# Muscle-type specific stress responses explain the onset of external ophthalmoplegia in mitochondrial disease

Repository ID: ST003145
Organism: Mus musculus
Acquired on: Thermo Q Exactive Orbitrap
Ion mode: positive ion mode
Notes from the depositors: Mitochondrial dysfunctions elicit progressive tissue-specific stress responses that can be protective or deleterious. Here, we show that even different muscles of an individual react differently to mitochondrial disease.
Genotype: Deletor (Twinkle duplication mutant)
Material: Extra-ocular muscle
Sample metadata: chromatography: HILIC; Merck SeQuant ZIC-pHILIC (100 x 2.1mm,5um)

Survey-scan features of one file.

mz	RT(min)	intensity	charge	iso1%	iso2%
59.073	7.94	3.6e6	1	5	-
58.065	7.96	5.3e6	-	-	-
118.086	7.98	5.9e8	1	0	-
132.102	7.98	4.9e7	-	-	-
119.090	7.98	3.4e7	1	3	-
176.139	7.98	5.3e6	1	11	-
400.182	7.98	4.2e6	1	16	-
235.165	7.98	4.2e6	1	13	-
83.060	7.98	2.8e6	-	-	-
137.046	8.02	2.4e8	1	5	13
269.088	8.02	1.1e8	1	11	1
537.169	8.02	2.0e7	1	24	4
118.092	8.04	3.4e6	1	16	25
138.043	8.06	3.5e6	-	-	-
118.091	8.06	3.4e6	1	16	25
61.040	8.06	2.8e6	-	-	-
59.061	8.08	1.7e7	-	-	-
140.053	8.08	4.7e6	-	-	-
150.058	8.12	5.1e7	1	5	4
164.092	8.12	3.0e7	-	-	-
59.061	8.12	2.1e7	-	-	-
133.032	8.12	1.9e7	1	6	5
157.061	8.12	4.1e6	1	8	-
327.141	8.12	3.0e6	-	-	-
104.053	8.12	2.9e6	1	6	-
418.139	8.12	2.8e6	1	19	-
139.050	8.14	1.1e8	1	7	-
222.125	8.18	5.1e6	1	12	-
241.155	8.22	2.8e6	1	17	-
83.060	8.22	2.6e6	1	7	-
248.149	8.24	6.5e7	1	12	1
201.052	8.25	1.2e7	1	7	1
104.071	8.25	4.4e6	-	-	-
138.055	8.27	5.0e6	1	5	-
59.061	8.29	3.2e7	-	-	-
74.096	8.31	4.7e6	-	-	-
83.060	8.31	2.6e6	-	-	-
59.061	8.35	3.8e7	1	0	-
104.071	8.35	5.5e6	-	-	-
59.061	8.37	3.6e7	1	0	-
473.178	8.39	5.0e6	1	25	3
59.061	8.41	3.6e7	1	0	-
205.097	8.41	2.6e7	1	12	-
138.055	8.43	7.7e7	-	-	-
202.180	8.43	2.0e7	1	12	-
123.055	8.43	3.8e6	1	6	-
192.159	8.43	2.9e6	-	-	-
268.104	8.43	2.7e6	-	-	-
59.061	8.45	4.4e7	-	-	-
188.071	8.47	1.8e7	1	12	1
174.185	8.47	1.1e7	1	12	-
59.061	8.49	4.0e7	-	-	-
139.058	8.49	7.2e6	1	3	-
74.096	8.49	5.4e6	-	-	-
104.071	8.53	6.6e6	-	-	-
59.061	8.55	4.3e7	1	0	-
171.113	8.55	3.7e6	-	-	-
59.061	8.62	4.8e7	-	-	-
59.061	8.72	5.2e7	1	0	-
224.128	8.74	4.7e6	1	12	-
244.093	8.76	1.3e7	1	10	-
487.178	8.76	8.4e6	1	19	3
74.096	8.76	5.5e6	-	-	-
112.051	8.76	3.6e6	1	5	-
72.081	8.82	5.7e6	-	-	-
104.071	8.84	1.7e7	1	4	-
72.081	8.86	7.9e6	-	-	-
59.061	8.88	5.7e7	-	-	-
72.081	8.90	2.2e7	-	-	-
74.096	8.90	5.1e6	-	-	-
119.090	8.92	4.6e6	-	-	-
212.095	8.96	3.3e7	1	9	5
118.086	8.97	1.2e8	1	0	-
119.090	8.97	6.6e6	1	3	-
194.085	8.97	2.8e6	-	-	-
130.086	8.99	7.6e6	-	-	-
59.061	9.01	5.5e7	1	3	-
72.081	9.01	2.5e7	1	4	-
58.065	9.01	4.2e6	1	5	37
198.124	9.03	4.2e6	1	12	-
83.060	9.03	2.5e6	-	-	-
59.061	9.05	5.4e7	1	3	-
74.096	9.05	5.8e6	-	-	-
116.107	9.09	7.6e7	1	5	-
130.086	9.09	1.4e7	1	7	1
99.080	9.11	2.8e6	-	-	-
119.090	9.15	3.1e6	-	-	-
59.061	9.17	5.4e7	1	0	-
104.071	9.17	6.1e6	-	-	-
58.065	9.21	1.4e7	1	4	1
58.065	9.25	1.5e7	1	4	1
117.110	9.25	1.0e7	-	-	-
99.080	9.25	4.1e6	1	7	-
59.061	9.27	5.0e7	-	-	-
170.092	9.27	1.1e7	1	7	-
116.107	9.29	1.5e8	1	0	-
70.065	9.29	5.7e6	-	-	-
134.118	9.29	3.3e6	1	7	-
59.061	9.31	4.6e7	-	-	-
117.074	9.31	4.2e6	-	-	-
58.065	9.33	1.3e7	1	5	-
59.061	9.34	5.0e7	-	-	-
99.080	9.34	4.2e6	-	-	-
58.065	9.36	1.4e7	1	5	-
160.097	9.38	7.8e6	1	8	-
99.080	9.40	3.1e6	-	-	-
116.071	9.46	3.2e8	1	0	-
117.074	9.46	1.8e7	1	2	-
83.060	9.46	2.6e6	-	-	-
70.065	9.48	2.2e7	1	5	-
116.067	9.52	3.1e6	-	-	-
152.057	9.60	3.5e6	1	6	-
104.071	9.62	3.7e6	-	-	-
284.099	9.64	5.0e6	1	13	-
146.081	9.64	3.2e6	-	-	-
162.112	9.66	1.5e8	-	-	-
229.155	9.66	4.1e7	1	12	1
182.081	9.67	5.5e7	1	9	-
118.086	9.67	3.3e7	-	-	-
136.076	9.67	6.3e6	1	9	-
59.061	9.69	3.4e7	-	-	-
165.055	9.69	6.8e6	1	6	14
58.065	9.71	4.1e6	-	-	-
166.053	9.73	1.6e7	1	6	5
143.082	9.73	7.4e6	1	10	-
83.060	9.77	3.0e6	-	-	-
162.118	9.79	1.8e7	-	-	-
162.126	9.79	4.0e6	-	-	-
169.035	9.79	3.8e6	-	-	-
162.166	9.79	3.5e6	-	-	-
162.055	9.79	2.5e6	-	-	-
247.058	9.81	5.1e6	-	-	-
162.112	9.83	2.8e9	1	8	1
160.133	9.83	1.6e8	-	-	-
60.081	9.85	2.7e6	-	-	-
162.106	9.87	2.3e7	-	-	-
163.110	9.87	1.2e7	1	6	-
58.065	9.87	1.2e7	-	-	-
162.058	9.87	4.9e6	-	-	-
59.073	9.87	4.3e6	-	-	-
160.133	9.89	1.9e8	1	8	1
146.117	9.89	2.8e7	1	10	-
162.123	9.89	4.2e6	-	-	-
162.091	9.91	2.8e6	-	-	-
162.169	9.93	3.5e6	-	-	-
146.118	9.95	4.1e7	1	7	-
262.128	9.95	3.2e7	1	14	-
175.108	10.00	2.1e7	1	9	-
357.213	10.02	8.0e6	1	16	-
385.129	10.02	7.3e6	1	14	-
59.061	10.04	2.1e7	-	-	-
248.113	10.04	1.6e7	1	11	-
162.107	10.06	4.4e6	-	-	-
574.094	10.08	5.3e6	1	20	-
83.060	10.08	2.5e6	-	-	-
220.191	10.10	4.3e6	1	12	-
431.141	10.10	3.6e6	1	17	4
90.091	10.10	2.8e6	-	-	-
137.046	10.12	2.8e6	1	8	-
104.071	10.14	9.7e6	1	5	-
74.096	10.16	6.9e6	-	-	-
172.170	10.20	4.0e6	1	11	-
194.085	10.20	2.9e6	-	-	-
104.071	10.24	6.9e6	-	-	-
90.091	10.26	6.7e6	1	4	-
59.061	10.28	1.7e7	-	-	-
74.096	10.31	6.2e6	-	-	-
212.102	10.31	4.5e6	1	9	-
285.119	10.31	3.4e6	1	11	-
242.127	10.31	2.9e6	-	-	-
241.129	10.33	2.1e8	1	11	1
120.066	10.33	2.4e7	-	-	-
170.092	10.33	3.7e6	1	7	-
74.060	10.37	4.0e6	-	-	-
90.091	10.39	3.6e6	-	-	-
121.069	10.41	5.1e6	1	9	-
130.159	10.41	4.3e6	1	10	-
74.060	10.45	1.0e7	1	3	-
74.096	10.45	6.6e6	-	-	-
90.055	10.45	2.8e6	1	4	-
120.066	10.47	7.9e7	-	-	-
212.095	10.47	4.0e7	1	7	5
276.192	10.47	1.1e7	1	14	1
102.055	10.47	8.2e6	1	5	-
104.071	10.47	7.8e6	-	-	-
59.061	10.51	8.8e6	-	-	-
143.048	10.51	3.4e6	-	-	-
126.022	10.53	1.2e8	-	-	-
245.080	10.53	3.5e6	-	-	-
59.061	10.55	8.6e6	-	-	-
559.158	10.59	3.3e6	1	18	-
162.112	10.61	9.0e7	-	-	-
204.123	10.61	5.3e6	-	-	-
136.062	10.61	4.4e6	1	8	-
202.180	10.61	4.2e6	-	-	-
116.071	10.61	3.2e6	-	-	-
348.070	10.62	9.6e7	1	10	2
143.048	10.62	1.5e7	-	-	-
108.011	10.66	4.7e6	-	-	-
128.026	10.66	3.2e6	-	-	-
